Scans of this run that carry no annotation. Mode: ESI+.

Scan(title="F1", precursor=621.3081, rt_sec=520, mz_array=np.array([621.3077,537.2748,536.2727,535.2708,533.2528,517.2588,507.2741,506.2297,489.2646,447.2169]), intensity_array=np.array([0.93,0.07,0.39,1.00,0.02,0.03,0.02,0.05,0.03,0.03]))

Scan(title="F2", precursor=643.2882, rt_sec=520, mz_array=np.array([643.2845,583.2227,541.2380,540.3434,540.2431,539.2390,510.1991,476.2062,133.1027,132.0695]), intensity_array=np.array([0.30,0.07,0.08,0.06,0.30,1.00,0.14,0.06,0.06,0.05]))

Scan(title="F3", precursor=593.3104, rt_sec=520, mz_array=np.array([593.3098,552.2711,551.2644,533.2528,523.2689,462.2482,451.2453,421.2361,359.2455,268.2664]), intensity_array=np.array([1.00,0.28,0.43,0.18,0.16,0.07,0.08,0.06,0.07,0.07]))

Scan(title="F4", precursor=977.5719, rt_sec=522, mz_array=np.array([518.2585,517.2657,516.2603,484.2969,483.3017,482.2983,447.3236,446.3222,434.2565,364.3201]), intensity_array=np.array([0.37,0.19,0.54,0.31,0.24,1.00,0.23,0.78,0.27,0.52]))

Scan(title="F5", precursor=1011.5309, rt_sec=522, mz_array=np.array([520.2571,519.2612,518.2589,517.2625,516.2607,480.2824,436.2546,435.2620,434.2570,398.2795]), intensity_array=np.array([0.11,0.18,0.52,0.27,1.00,0.25,0.35,0.12,0.46,0.10]))

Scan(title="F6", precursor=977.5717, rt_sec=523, mz_array=np.array([518.2583,516.2592,484.2976,483.3024,482.2989,447.3249,446.3228,436.2554,434.2567,364.3198]), intensity_array=np.array([0.27,0.41,0.29,0.27,0.97,0.25,1.00,0.17,0.31,0.46]))

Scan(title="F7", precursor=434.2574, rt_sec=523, mz_array=np.array([432.1892,399.2083,398.2089,397.2146,396.2108,360.2362,182.0620,169.0547,168.0484,126.0365]), intensity_array=np.array([1.00,0.10,0.41,0.18,0.56,0.13,0.17,0.23,0.13,0.27]))

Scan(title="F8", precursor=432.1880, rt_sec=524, mz_array=np.array([432.1890,398.2073,397.2126,396.2114,360.2322,338.1695,182.0606,169.0536,126.0370,113.0290]), intensity_array=np.array([1.00,0.37,0.29,0.94,0.15,0.09,0.18,0.48,0.17,0.07]))

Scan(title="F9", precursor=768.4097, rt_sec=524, mz_array=np.array([768.4121,681.3616,648.3233,647.3239,622.3458,621.3398,605.2722,589.3206,580.2942,579.2954]), intensity_array=np.array([1.00,0.20,0.15,0.26,0.30,0.43,0.18,0.20,0.24,0.33]))

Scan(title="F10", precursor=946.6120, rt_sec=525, mz_array=np.array([485.3003,484.2966,483.3019,482.2974,448.3318,447.3267,446.3228,400.2961,365.3242,364.3201]), intensity_array=np.array([0.20,0.70,0.32,0.63,0.13,0.41,1.00,0.20,0.25,0.52]))

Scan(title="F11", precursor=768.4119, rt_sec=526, mz_array=np.array([768.4112,681.3675,648.3263,647.3220,622.3462,621.3420,605.2751,589.3149,580.2993,579.2950]), intensity_array=np.array([1.00,0.07,0.07,0.17,0.19,0.35,0.10,0.12,0.11,0.24]))

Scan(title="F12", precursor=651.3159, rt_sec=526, mz_array=np.array([651.3174,611.3201,610.2781,609.2733,591.2618,551.2598,550.2540,549.2455,548.2352,476.2212]), intensity_array=np.array([1.00,0.17,0.16,0.32,0.20,0.12,0.13,0.20,0.13,0.15]))

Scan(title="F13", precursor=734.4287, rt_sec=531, mz_array=np.array([734.4286,647.3809,647.3237,622.3455,621.3430,605.2753,589.3181,580.2980,579.2958,547.2687]), intensity_array=np.array([1.00,0.07,0.12,0.14,0.36,0.09,0.11,0.06,0.24,0.08]))

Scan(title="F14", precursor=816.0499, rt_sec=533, mz_array=np.array([816.0561,813.5674,530.3751,496.3006,377.2155,212.1376,177.1084,175.0977,147.1614,133.0852]), intensity_array=np.array([0.53,0.27,0.30,0.25,0.39,0.25,1.00,0.29,0.27,0.69]))

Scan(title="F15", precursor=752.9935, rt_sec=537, mz_array=np.array([752.9888,751.0117,750.5185,750.0111,749.5312,377.2086,333.1861,245.1500,177.1118,133.0845]), intensity_array=np.array([1.00,0.25,0.65,0.34,0.39,0.14,0.22,0.13,0.21,0.26]))

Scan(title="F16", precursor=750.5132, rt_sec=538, mz_array=np.array([750.5244,748.5399,748.0405,747.5325,377.2162,313.2163,245.1482,177.1103,166.0891,133.0852]), intensity_array=np.array([1.00,0.23,0.41,0.37,0.26,0.25,0.21,0.53,0.36,0.52]))

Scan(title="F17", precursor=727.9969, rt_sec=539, mz_array=np.array([727.9997,726.0250,725.5201,377.2134,333.1841,311.2593,178.1162,177.1108,175.0944,133.0859]), intensity_array=np.array([0.75,0.33,0.33,0.23,0.26,0.23,0.22,0.64,0.22,1.00]))

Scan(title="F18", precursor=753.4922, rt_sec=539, mz_array=np.array([753.4927,751.5222,751.0115,750.5260,750.0137,749.5323,738.3525,634.3214,333.1887,133.0859]), intensity_array=np.array([1.00,0.27,0.28,0.51,0.32,0.67,0.24,0.17,0.17,0.25]))

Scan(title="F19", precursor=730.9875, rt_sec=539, mz_array=np.array([730.9772,728.9942,728.4977,727.9969,647.3192,621.3422,377.2127,311.2513,177.1105,133.0848]), intensity_array=np.array([1.00,0.25,0.45,0.27,0.09,0.10,0.10,0.09,0.13,0.14]))

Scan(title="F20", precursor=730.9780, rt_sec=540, mz_array=np.array([730.9770,728.9979,728.5003,727.9974,621.3399,421.2346,377.2129,311.2558,177.1092,133.0845]), intensity_array=np.array([1.00,0.15,0.55,0.48,0.11,0.09,0.12,0.10,0.17,0.17]))

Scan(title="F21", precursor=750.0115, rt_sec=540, mz_array=np.array([750.0197,617.4539,575.5018,532.3810,449.3368,381.2761,313.2127,245.1489,177.1117,149.0590]), intensity_array=np.array([0.58,0.53,0.40,0.47,0.45,0.58,0.45,0.99,1.00,0.40]))

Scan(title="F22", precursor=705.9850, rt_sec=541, mz_array=np.array([705.9850,704.0090,703.5118,694.9891,377.2146,283.1718,221.1392,177.1110,144.0763,133.0852]), intensity_array=np.array([1.00,0.33,0.38,0.12,0.11,0.10,0.14,0.23,0.15,0.34]))

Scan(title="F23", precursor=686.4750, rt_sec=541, mz_array=np.array([684.9663,684.4713,683.9749,341.3378,284.1782,283.1686,239.1469,221.1376,177.1106,133.0869]), intensity_array=np.array([0.28,0.78,1.00,0.28,0.29,0.30,0.50,0.29,0.44,0.79]))

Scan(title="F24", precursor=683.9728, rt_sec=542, mz_array=np.array([683.9683,681.9986,681.4930,675.4503,673.4701,333.1905,283.1720,221.1399,177.1111,133.0859]), intensity_array=np.array([1.00,0.33,0.31,0.20,0.21,0.31,0.21,0.30,0.68,0.72]))

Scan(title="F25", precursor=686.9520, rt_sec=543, mz_array=np.array([686.9507,684.9736,684.4755,683.9703,675.4569,377.2121,333.1874,177.1099,144.0766,133.0863]), intensity_array=np.array([1.00,0.23,0.39,0.43,0.07,0.09,0.06,0.10,0.07,0.15]))

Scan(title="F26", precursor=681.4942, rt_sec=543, mz_array=np.array([681.4974,675.4548,672.9795,177.1126,175.0972,166.0903,133.0853,131.0708,124.0790,117.0917]), intensity_array=np.array([1.00,0.22,0.34,0.61,0.23,0.33,0.70,0.21,0.25,0.20]))

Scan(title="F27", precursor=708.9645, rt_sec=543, mz_array=np.array([708.9648,706.9919,705.9833,385.3610,377.2109,375.1945,367.3162,309.1960,177.1123,133.0847]), intensity_array=np.array([1.00,0.25,0.39,0.22,0.19,0.21,0.24,0.22,0.21,0.43]))

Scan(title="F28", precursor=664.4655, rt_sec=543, mz_array=np.array([662.4611,661.9568,647.2836,607.3011,605.2751,603.2950,578.2883,385.3641,177.1113,133.0860]), intensity_array=np.array([0.36,0.65,0.72,0.32,0.37,0.90,1.00,0.38,0.37,0.57]))

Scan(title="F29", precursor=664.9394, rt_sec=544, mz_array=np.array([664.9357,662.9602,662.4586,661.9593,653.9471,653.4477,536.2370,265.1671,177.1123,133.0852]), intensity_array=np.array([1.00,0.25,0.32,0.37,0.05,0.08,0.07,0.06,0.06,0.10]))

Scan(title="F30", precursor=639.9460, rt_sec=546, mz_array=np.array([639.9455,638.3466,637.9696,637.4645,631.9321,631.4300,628.9540,333.1852,177.1123,133.0859]), intensity_array=np.array([1.00,0.82,0.37,0.28,0.24,0.27,0.18,0.19,0.34,0.56]))

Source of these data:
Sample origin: Alcyonacea (coral)
Acquired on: maXis 4G
Study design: Extracts of coral samples and some cyanobacterial collections were profiled by LC-MS/MS for a GNPS molecular networking survey.
Preparation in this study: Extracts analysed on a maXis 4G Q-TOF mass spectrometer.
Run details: material: coral extract; method: maXis 4G, LC-MS/MS
Dataset: SIO coral
